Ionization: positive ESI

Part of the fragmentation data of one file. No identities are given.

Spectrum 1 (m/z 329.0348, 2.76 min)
63.9985 ... 3
79.0218 ... 100
92.0302 ... 2
98.9844 ... 2
287.0555 ... 4
288.0960 ... 3
290.0286 ... 2
290.0942 ... 3
325.0017 ... 2

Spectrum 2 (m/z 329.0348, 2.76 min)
63.9984 ... 4
79.0218 ... 100
98.9844 ... 5
287.0557 ... 4
290.0292 ... 5

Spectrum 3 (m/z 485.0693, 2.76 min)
309.0371 ... 81
485.0698 ... 100

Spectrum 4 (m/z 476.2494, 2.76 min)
261.1486 ... 1
265.1435 ... 2
279.1592 ... 8
280.1626 ... 1
288.0954 ... 14
289.0964 ... 1
296.0821 ... 2
297.1699 ... 12
298.1735 ... 2
309.1105 ... 1
327.1025 ... 29
328.1018 ... 4
335.0893 ... 2
366.1096 ... 16
367.1094 ... 3
375.1841 ... 3
459.2229 ... 5
460.2252 ... 1
463.0874 ... 100
464.0909 ... 23
465.0931 ... 5
476.2494 ... 15

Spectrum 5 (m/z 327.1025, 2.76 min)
79.0217 ... 37
98.9757 ... 18
98.9844 ... 13
116.9861 ... 10
158.9966 ... 17
161.1328 ... 7
176.9895 ... 12
177.0076 ... 17
195.0000 ... 10
203.1435 ... 10
249.0889 ... 16
258.0937 ... 17
288.0957 ... 100

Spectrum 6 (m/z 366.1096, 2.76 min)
261.1486 ... 5
265.1435 ... 6
288.0954 ... 46
289.0964 ... 4
296.0821 ... 6
297.0829 ... 2
309.1105 ... 4
327.1025 ... 100
328.1020 ... 11
329.0995 ... 3
335.0893 ... 5
338.1967 ... 6
366.1096 ... 54

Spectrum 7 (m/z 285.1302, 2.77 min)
92.0272 ... 11
285.1301 ... 100

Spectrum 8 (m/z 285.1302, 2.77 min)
285.1305 ... 100

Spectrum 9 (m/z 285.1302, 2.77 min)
92.0262 ... 59
285.1305 ... 100

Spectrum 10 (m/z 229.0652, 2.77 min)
229.0652 ... 100

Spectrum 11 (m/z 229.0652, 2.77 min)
61.0112 ... 28
79.0215 ... 100
150.9507 ... 33
168.9609 ... 28
227.0586 ... 11

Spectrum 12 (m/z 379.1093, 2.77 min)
183.0779 ... 100
184.0813 ... 5
205.0597 ... 28
229.0652 ... 18
245.1379 ... 67
246.1413 ... 10
263.1487 ... 14
280.1750 ... 30
285.1302 ... 47
286.1335 ... 5
342.1219 ... 13
379.1093 ... 48

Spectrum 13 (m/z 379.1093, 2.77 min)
227.0594 ... 29
245.0687 ... 75
263.0795 ... 53
301.0953 ... 100
319.1063 ... 98

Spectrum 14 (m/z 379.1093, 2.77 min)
227.0596 ... 27
245.0699 ... 90
263.0796 ... 50
301.0959 ... 87
319.1064 ... 100

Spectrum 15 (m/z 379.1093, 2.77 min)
92.0285 ... 55
245.0692 ... 81
263.0802 ... 64
301.0959 ... 100
319.1070 ... 88

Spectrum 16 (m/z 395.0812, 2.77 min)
229.0652 ... 26
245.1379 ... 100
246.1413 ... 14
280.1750 ... 45
285.1302 ... 70
286.1335 ... 8
342.1219 ... 20
379.1093 ... 71
380.1115 ... 12
395.0812 ... 40

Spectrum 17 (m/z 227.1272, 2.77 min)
227.1272 ... 100

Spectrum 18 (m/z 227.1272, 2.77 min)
158.9532 ... 54
167.0038 ... 67
185.0709 ... 100
227.1270 ... 62

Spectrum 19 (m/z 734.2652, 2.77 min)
522.2910 ... 39
523.2939 ... 9
669.2190 ... 81
670.2233 ... 30
699.2262 ... 34
700.2278 ... 14
734.2652 ... 100

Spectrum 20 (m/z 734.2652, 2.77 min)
137.0598 ... 16
163.0388 ... 100
325.0945 ... 13

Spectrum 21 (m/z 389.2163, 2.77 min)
389.2162 ... 100

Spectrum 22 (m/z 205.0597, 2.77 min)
183.0779 ... 100
184.0813 ... 5
205.0597 ... 28

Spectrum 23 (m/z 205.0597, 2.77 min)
78.0137 ... 46
79.0215 ... 51
84.9599 ... 100
180.9839 ... 56
187.0013 ... 50

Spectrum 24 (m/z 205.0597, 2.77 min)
84.9598 ... 96
154.9927 ... 100
180.9846 ... 63
187.0003 ... 63

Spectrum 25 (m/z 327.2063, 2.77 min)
327.2061 ... 100

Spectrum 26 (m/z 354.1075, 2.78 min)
225.1485 ... 31
315.1003 ... 58
323.0866 ... 36
325.0915 ... 61
350.0580 ... 21
354.1075 ... 100

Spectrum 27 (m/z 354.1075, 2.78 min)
79.0215 ... 11
163.0390 ... 100
276.0946 ... 21
315.0999 ... 58

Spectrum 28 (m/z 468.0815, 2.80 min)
283.0381 ... 6
287.0549 ... 13
288.0584 ... 2
291.0244 ... 2
322.0453 ... 12
323.0453 ... 2
330.0315 ... 2
449.1082 ... 100
450.1113 ... 24
451.1135 ... 5
468.0816 ... 3

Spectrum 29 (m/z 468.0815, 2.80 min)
85.0290 ... 55
287.0554 ... 84
361.0234 ... 100
379.0341 ... 52
387.0540 ... 28
468.0807 ... 23

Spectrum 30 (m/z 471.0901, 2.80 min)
92.0260 ... 21
471.0909 ... 100

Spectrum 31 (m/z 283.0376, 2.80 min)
79.0216 ... 74
84.9600 ... 98
92.0282 ... 37
98.9754 ... 43
158.9964 ... 45
162.9736 ... 31
177.0072 ... 38
180.9840 ... 100
181.9871 ... 89
205.0801 ... 91

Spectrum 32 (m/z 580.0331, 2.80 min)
358.9853 ... 57
375.9869 ... 93
502.0162 ... 100

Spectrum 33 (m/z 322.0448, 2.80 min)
79.0215 ... 100
85.0288 ... 42
92.0288 ... 33
283.0367 ... 86

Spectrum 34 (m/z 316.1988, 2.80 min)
313.1908 ... 100
314.1935 ... 21

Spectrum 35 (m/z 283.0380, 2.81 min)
264.5443 ... 8
283.0380 ... 100

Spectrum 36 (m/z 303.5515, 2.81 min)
282.1702 ... 8
283.0381 ... 100
284.0382 ... 7
285.0576 ... 9
290.0274 ... 3
291.0244 ... 35
292.0255 ... 7

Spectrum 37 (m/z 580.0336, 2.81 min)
283.0381 ... 44
287.0549 ... 100
288.0584 ... 15
291.0244 ... 16
304.0531 ... 5
322.0453 ... 92
323.0453 ... 11
329.0346 ... 5
330.0317 ... 13
343.1577 ... 4
460.0150 ... 5
468.0816 ... 26
469.0846 ... 4
471.0901 ... 93
472.0931 ... 22
476.0681 ... 11
507.0889 ... 17
517.1346 ... 47
518.1379 ... 13
519.1381 ... 5
571.0864 ... 6
580.0342 ... 14

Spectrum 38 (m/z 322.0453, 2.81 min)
79.0219 ... 100
283.0380 ... 40
287.0555 ... 39

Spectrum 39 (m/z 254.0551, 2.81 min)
215.0480 ... 33
215.5497 ... 10
235.5613 ... 33
254.0551 ... 100

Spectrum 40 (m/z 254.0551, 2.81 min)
79.0216 ... 100
92.0285 ... 7
97.0285 ... 4
98.9754 ... 7
215.0495 ... 8
219.0179 ... 10
225.0444 ... 11
237.0280 ... 17
243.0541 ... 5

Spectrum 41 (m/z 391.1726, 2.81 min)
149.0227 ... 31
391.1728 ... 100

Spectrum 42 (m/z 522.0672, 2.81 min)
207.1379 ... 11
215.0480 ... 13
254.0551 ... 39
255.0527 ... 5
282.0862 ... 36
324.2014 ... 4
329.1573 ... 6
330.1566 ... 2
369.1907 ... 100
370.1941 ... 21
444.0540 ... 5
445.0610 ... 14
446.0649 ... 4
447.0922 ... 4
447.2043 ... 21
448.2068 ... 5
500.1159 ... 9
522.0673 ... 13

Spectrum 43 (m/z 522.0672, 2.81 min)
282.0010 ... 50
300.0106 ... 35
366.0387 ... 100

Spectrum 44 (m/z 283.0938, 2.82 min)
79.0218 ... 100
84.9600 ... 64
98.9756 ... 58
180.9842 ... 69
181.9868 ... 57
194.9998 ... 36
209.1532 ... 54
253.0928 ... 55

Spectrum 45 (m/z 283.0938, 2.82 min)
79.0215 ... 43
84.9596 ... 100
92.0254 ... 66
98.9752 ... 49
158.9962 ... 38
180.9842 ... 100
181.9866 ... 83
205.0801 ... 89

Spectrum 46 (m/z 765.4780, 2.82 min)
765.4772 ... 100

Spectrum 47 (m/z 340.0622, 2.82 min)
313.1418 ... 85
340.0624 ... 100

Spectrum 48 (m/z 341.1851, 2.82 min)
313.1311 ... 66
313.1418 ... 100
341.1851 ... 78

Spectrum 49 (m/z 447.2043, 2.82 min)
215.0480 ... 13
254.0551 ... 39
255.0527 ... 5
282.0862 ... 36
324.2014 ... 4
329.1573 ... 6
330.1566 ... 2
369.1907 ... 100
370.1941 ... 21
444.0540 ... 5
445.0610 ... 14
447.2043 ... 21

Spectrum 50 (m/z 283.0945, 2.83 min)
79.0218 ... 66
84.9601 ... 100
98.9757 ... 61
107.0857 ... 42
116.9857 ... 39
133.1010 ... 59
137.0964 ... 42
158.9971 ... 40
176.9902 ... 59
177.0076 ... 58
180.9844 ... 96
181.9870 ... 66
191.1432 ... 56
195.0003 ... 53
214.0860 ... 46
244.0882 ... 87

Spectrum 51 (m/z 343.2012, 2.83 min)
343.2012 ... 100

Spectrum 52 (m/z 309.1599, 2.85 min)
309.1598 ... 100

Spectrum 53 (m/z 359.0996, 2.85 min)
79.0215 ... 5
98.9757 ... 7
137.0597 ... 100
138.0633 ... 6
176.9892 ... 7
195.0005 ... 10
281.0708 ... 10
290.0906 ... 9
320.0929 ... 26

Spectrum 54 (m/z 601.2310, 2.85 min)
79.0216 ... 20
92.0285 ... 5
174.0672 ... 4
189.0908 ... 14
201.0911 ... 5
219.1014 ... 100
237.1121 ... 6

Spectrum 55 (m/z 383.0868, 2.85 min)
92.0261 ... 9
182.9774 ... 6
227.0590 ... 32
245.0695 ... 100
261.0244 ... 4
263.0799 ... 91
305.0727 ... 61
323.0826 ... 24

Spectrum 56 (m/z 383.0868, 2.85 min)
92.0260 ... 7
150.9510 ... 8
182.9770 ... 11
227.0589 ... 31
228.9660 ... 7
245.0694 ... 100
261.0236 ... 9
263.0798 ... 91
305.0726 ... 57
323.0833 ... 29

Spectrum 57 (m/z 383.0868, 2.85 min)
227.0585 ... 29
245.0694 ... 100
263.0799 ... 85
305.0731 ... 60
323.0830 ... 24

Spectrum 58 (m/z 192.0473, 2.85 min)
192.0473 ... 100

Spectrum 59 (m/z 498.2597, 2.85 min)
498.2597 ... 100

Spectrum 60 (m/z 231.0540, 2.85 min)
79.0217 ... 100
101.0031 ... 19
227.0588 ... 15

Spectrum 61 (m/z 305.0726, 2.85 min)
92.0297 ... 19
227.0071 ... 21
227.0585 ... 35
245.0690 ... 100
263.0793 ... 83
305.0729 ... 29

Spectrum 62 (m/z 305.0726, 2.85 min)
92.0260 ... 56
227.0585 ... 41
245.0691 ... 100
263.0800 ... 70

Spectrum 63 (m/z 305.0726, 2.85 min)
227.0582 ... 33
245.0692 ... 100
263.0805 ... 71
